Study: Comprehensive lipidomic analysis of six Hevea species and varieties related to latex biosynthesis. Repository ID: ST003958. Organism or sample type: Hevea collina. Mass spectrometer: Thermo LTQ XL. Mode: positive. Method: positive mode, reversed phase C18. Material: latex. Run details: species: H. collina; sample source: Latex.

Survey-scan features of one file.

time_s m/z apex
1183 663.6 2.4e4
1183 663.4 2.2e4
1183 663.4 2.1e4
1183 663.6 2.0e4
1183 750.5 1.7e4
1183 337.3 1.4e4
1183 663.3 1.3e4
1183 663.3 1.2e4
1183 736.5 1.1e4
1183 1146.5 7.7e3
1186 663.5 5.1e6
1186 664.5 2.4e6
1186 607.4 3.3e5
1186 685.4 3.1e5
1186 680.5 2.8e5
1186 710.5 2.7e5
1186 1342.9 2.3e5
1186 1371.0 1.3e5
1186 701.4 1.0e5
1186 1326.9 3.6e4
1186 694.5 3.4e4
1186 736.5 2.3e4
1186 723.5 2.0e4
1186 1129.9 1.7e4
1186 639.5 1.6e4
1186 1106.7 1.0e4
1190 663.5 2.8e6
1190 551.3 3.2e4
1194 838.6 1.3e4
1202 659.5 1.5e4
1207 647.5 2.5e4
1207 669.5 2.1e4
1207 291.2 8.5e3
1207 692.6 7.5e3
1215 429.1 1.4e4
1219 605.5 1.8e4
1219 710.6 1.6e4
1219 682.6 1.1e4
1223 665.5 5.2e4
1223 685.4 2.1e4
1227 661.5 1.1e4
1231 615.5 3.5e4
1231 313.3 1.6e4
1231 631.5 9.3e3
1235 337.3 2.2e4
1235 575.5 1.2e4
1239 641.5 3.5e4
1239 601.5 1.4e4
1239 339.3 1.3e4
1239 657.5 9.0e3
1239 636.6 8.0e3
1248 742.6 7.6e3
1251 1220.3 9.2e3
1254 565.6 7.5e3
1266 866.7 3.6e4
1266 844.7 3.4e4
1266 682.6 2.5e4
1266 1072.8 1.4e4
1266 882.6 8.0e3
1278 979.7 5.5e4
1278 1024.8 1.8e4
1278 649.5 1.3e4
1278 503.1 1.2e4
1282 784.7 1.3e4
1282 756.6 1.2e4
1282 551.5 7.5e3
1282 341.1 7.5e3
1290 617.5 9.0e3
1295 993.7 1.4e4
1295 643.5 1.3e4
1295 419.4 1.1e4
1295 339.3 8.6e3
1295 848.7 8.5e3
1297 475.4 1.2e4
1297 663.6 9.4e3
1297 880.7 8.1e3
1297 1294.4 7.7e3
1306 643.5 4.2e4
1306 961.7 2.9e4
1306 337.3 1.7e4
1306 341.3 1.5e4
1306 603.5 1.5e4
1306 659.5 1.1e4
1306 666.6 9.7e3
1306 638.6 9.6e3
1314 908.7 9.2e3
1326 778.7 1.6e4
1326 673.6 1.4e4
1326 926.8 1.3e4
1326 750.6 1.2e4
1326 881.7 8.6e3
1330 682.6 1.3e4
1330 872.7 8.7e3
1334 355.1 1.7e4
1334 832.2 1.4e4
1334 894.7 9.2e3
1339 975.7 1.1e4
1343 880.7 1.4e4
1343 902.7 8.7e3
1343 716.2 8.5e3
